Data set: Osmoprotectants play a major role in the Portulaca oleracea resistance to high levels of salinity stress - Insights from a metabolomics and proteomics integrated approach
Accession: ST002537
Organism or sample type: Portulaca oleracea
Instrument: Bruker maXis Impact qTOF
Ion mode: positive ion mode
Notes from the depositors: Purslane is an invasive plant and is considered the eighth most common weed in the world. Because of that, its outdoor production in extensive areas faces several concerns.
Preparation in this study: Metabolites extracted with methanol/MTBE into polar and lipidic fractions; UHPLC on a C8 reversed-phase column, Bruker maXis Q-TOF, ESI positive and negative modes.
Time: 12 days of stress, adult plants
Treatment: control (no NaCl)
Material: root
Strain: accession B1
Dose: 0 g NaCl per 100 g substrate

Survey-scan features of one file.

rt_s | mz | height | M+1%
706 | 777.9 | 8.4e2 | -
706 | 301.1 | 1.2e3 | -
706 | 327.2 | 1.1e3 | -
707 | 647.5 | 1.6e3 | -
708 | 327.2 | 1.6e3 | -
708 | 486.3 | 9.6e2 | -
708 | 324.2 | 9.0e2 | -
708 | 453.5 | 9.2e2 | -
708 | 430.9 | 9.0e2 | -
708 | 930.8 | 8.2e2 | -
709 | 431.2 | 9.2e2 | -
709 | 475.4 | 1.3e3 | -
709 | 897.1 | 9.0e2 | -
710 | 362.9 | 1.4e3 | -
710 | 836.3 | 9.2e2 | -
710 | 839.1 | 8.6e2 | -
710 | 307.2 | 2.0e3 | -
710 | 293.2 | 1.2e3 | -
710 | 453.5 | 9.9e2 | -
710 | 393.4 | 9.8e2 | -
711 | 700.5 | 8.7e2 | -
711 | 984.2 | 9.9e2 | -
712 | 810.1 | 1.1e3 | -
713 | 453.8 | 2.0e3 | -
713 | 293.2 | 1.4e3 | -
713 | 664.5 | 1.2e3 | -
713 | 360.3 | 9.3e2 | -
713 | 397.4 | 8.8e2 | -
714 | 758.2 | 9.2e2 | -
714 | 327.2 | 1.7e3 | -
714 | 722.5 | 9.2e2 | -
714 | 739.5 | 9.0e2 | -
714 | 925.7 | 8.4e2 | -
715 | 914.0 | 8.4e2 | -
715 | 836.6 | 9.4e2 | -
716 | 523.8 | 1.1e3 | -
716 | 780.6 | 9.3e2 | -
716 | 409.3 | 9.1e2 | -
716 | 297.2 | 8.2e2 | -
716 | 727.6 | 1.2e3 | -
717 | 531.9 | 1.4e3 | -
717 | 700.8 | 1.4e3 | -
717 | 797.9 | 8.8e2 | -
717 | 351.0 | 1.2e3 | -
717 | 1522.0 | 9.4e2 | -
717 | 509.8 | 8.2e2 | -
718 | 495.8 | 8.1e2 | -
718 | 294.9 | 2.1e3 | -
719 | 301.1 | 1.4e3 | -
719 | 307.2 | 2.3e3 | -
719 | 409.4 | 1.4e3 | -
719 | 362.9 | 1.3e3 | -
720 | 856.0 | 1.2e3 | -
720 | 706.6 | 9.6e2 | -
720 | 1013.2 | 8.6e2 | -
720 | 327.2 | 1.3e3 | -
720 | 855.6 | 1.0e3 | -
721 | 431.2 | 1.1e3 | -
721 | 549.4 | 9.2e2 | -
721 | 468.4 | 8.9e2 | -
722 | 354.3 | 9.3e2 | -
722 | 1100.3 | 8.6e2 | -
722 | 301.1 | 1.1e3 | -
722 | 697.6 | 8.6e2 | -
723 | 327.2 | 1.5e3 | -
723 | 752.0 | 1.0e3 | -
723 | 739.5 | 9.6e2 | -
724 | 955.2 | 1.1e3 | -
724 | 661.8 | 8.2e2 | -
725 | 751.5 | 8.9e2 | -
725 | 647.5 | 8.5e2 | -
725 | 315.2 | 8.3e2 | -
725 | 873.6 | 1.3e3 | -
725 | 954.7 | 1.2e3 | -
725 | 867.6 | 1.0e3 | -
726 | 294.9 | 2.1e3 | -
726 | 838.6 | 1.0e3 | -
726 | 864.7 | 1.7e3 | -
726 | 885.6 | 1.1e3 | -
727 | 307.2 | 2.0e3 | -
727 | 293.2 | 1.4e3 | -
727 | 839.1 | 8.3e2 | -
727 | 925.7 | 9.4e2 | -
728 | 301.1 | 1.4e3 | -
728 | 865.7 | 9.8e2 | -
728 | 1012.7 | 9.2e2 | -
728 | 307.2 | 2.2e3 | -
728 | 615.5 | 1.4e3 | -
728 | 894.3 | 9.2e2 | -
729 | 339.3 | 1.3e3 | -
729 | 430.9 | 1.1e3 | -
729 | 433.3 | 8.8e2 | -
729 | 739.2 | 8.5e2 | -
729 | 523.8 | 8.4e2 | -
730 | 810.1 | 8.5e2 | -
730 | 327.2 | 1.3e3 | -
731 | 362.9 | 1.1e3 | -
731 | 313.1 | 8.4e2 | -
732 | 482.4 | 9.7e2 | -
732 | 984.2 | 8.5e2 | -
732 | 797.6 | 1.2e3 | -
732 | 781.1 | 1.0e3 | -
732 | 722.5 | 9.4e2 | -
732 | 409.4 | 8.3e2 | -
733 | 448.3 | 1.8e3 | -
733 | 720.2 | 8.6e2 | -
733 | 759.2 | 1.2e3 | -
734 | 327.2 | 1.4e3 | -
734 | 739.9 | 1.1e3 | -
734 | 362.9 | 1.0e3 | -
735 | 307.2 | 2.5e3 | 34
735 | 324.1 | 1.1e3 | -
735 | 839.1 | 9.9e2 | -
735 | 897.1 | 9.0e2 | -
735 | 809.6 | 8.2e2 | -
735 | 315.2 | 8.1e2 | -
735 | 486.3 | 1.0e3 | -
735 | 388.2 | 9.0e2 | -
736 | 327.2 | 1.4e3 | -
737 | 816.9 | 9.8e2 | -
737 | 362.9 | 1.4e3 | -
737 | 926.2 | 1.0e3 | -
738 | 438.4 | 9.9e2 | -
738 | 1071.3 | 9.0e2 | -
738 | 549.4 | 8.8e2 | -
738 | 1012.7 | 8.2e2 | -
739 | 307.2 | 2.5e3 | -
739 | 513.8 | 8.3e2 | -
739 | 388.2 | 8.2e2 | -
740 | 523.8 | 1.0e3 | -
740 | 836.3 | 1.1e3 | -
740 | 360.3 | 8.9e2 | -
741 | 307.2 | 2.5e3 | -
741 | 301.1 | 1.5e3 | -
741 | 409.4 | 9.2e2 | -
742 | 810.1 | 8.4e2 | -
742 | 681.5 | 1.2e3 | -
742 | 855.6 | 1.0e3 | -
742 | 367.1 | 9.6e2 | -
743 | 301.1 | 1.4e3 | -
743 | 327.2 | 1.4e3 | -
744 | 838.6 | 8.4e2 | -
744 | 778.2 | 9.8e2 | -
744 | 751.5 | 9.2e2 | -
745 | 327.1 | 1.3e3 | -
745 | 523.8 | 9.3e2 | -
745 | 700.8 | 9.0e2 | -
745 | 409.4 | 8.7e2 | -
745 | 875.0 | 1.2e3 | -
746 | 294.9 | 2.3e3 | -
746 | 378.9 | 8.8e2 | -
747 | 441.3 | 1.5e3 | -
747 | 362.9 | 1.2e3 | -
747 | 720.2 | 8.6e2 | -
747 | 293.2 | 1.6e3 | -
748 | 433.3 | 9.0e2 | -
748 | 468.4 | 8.4e2 | -
749 | 923.0 | 1.1e3 | -
749 | 780.6 | 8.8e2 | -
749 | 984.2 | 9.0e2 | -
749 | 778.6 | 8.8e2 | -
749 | 430.9 | 8.6e2 | -
751 | 438.4 | 9.4e2 | -
751 | 470.3 | 1.2e3 | -
752 | 662.1 | 8.4e2 | -
752 | 362.9 | 1.2e3 | -
752 | 797.6 | 1.1e3 | -
752 | 369.3 | 8.3e2 | -
753 | 307.2 | 1.9e3 | -
753 | 867.6 | 8.2e2 | -
754 | 294.9 | 2.5e3 | -
754 | 327.2 | 1.9e3 | -
755 | 955.2 | 1.1e3 | -
755 | 362.9 | 9.5e2 | -
755 | 1012.7 | 9.0e2 | -
755 | 700.5 | 8.3e2 | -
755 | 301.1 | 1.2e3 | -
756 | 354.3 | 9.7e2 | -
756 | 457.3 | 2.0e3 | -
757 | 778.2 | 1.1e3 | -
757 | 868.1 | 9.8e2 | -
757 | 838.6 | 8.8e2 | -
757 | 378.9 | 8.6e2 | -
757 | 758.2 | 8.6e2 | -
758 | 904.7 | 1.1e3 | -
758 | 359.3 | 1.1e3 | -
758 | 308.2 | 9.2e2 | -
758 | 781.1 | 8.3e2 | -
759 | 307.2 | 2.3e3 | -
759 | 719.7 | 8.7e2 | -
759 | 294.9 | 2.5e3 | -
759 | 327.2 | 1.4e3 | -
759 | 299.2 | 8.8e2 | -
760 | 882.7 | 8.2e2 | -
760 | 367.1 | 9.0e2 | -
761 | 362.9 | 1.5e3 | -
761 | 507.5 | 1.0e3 | -
761 | 816.6 | 8.5e2 | -
761 | 307.2 | 2.2e3 | -
761 | 301.1 | 1.3e3 | -
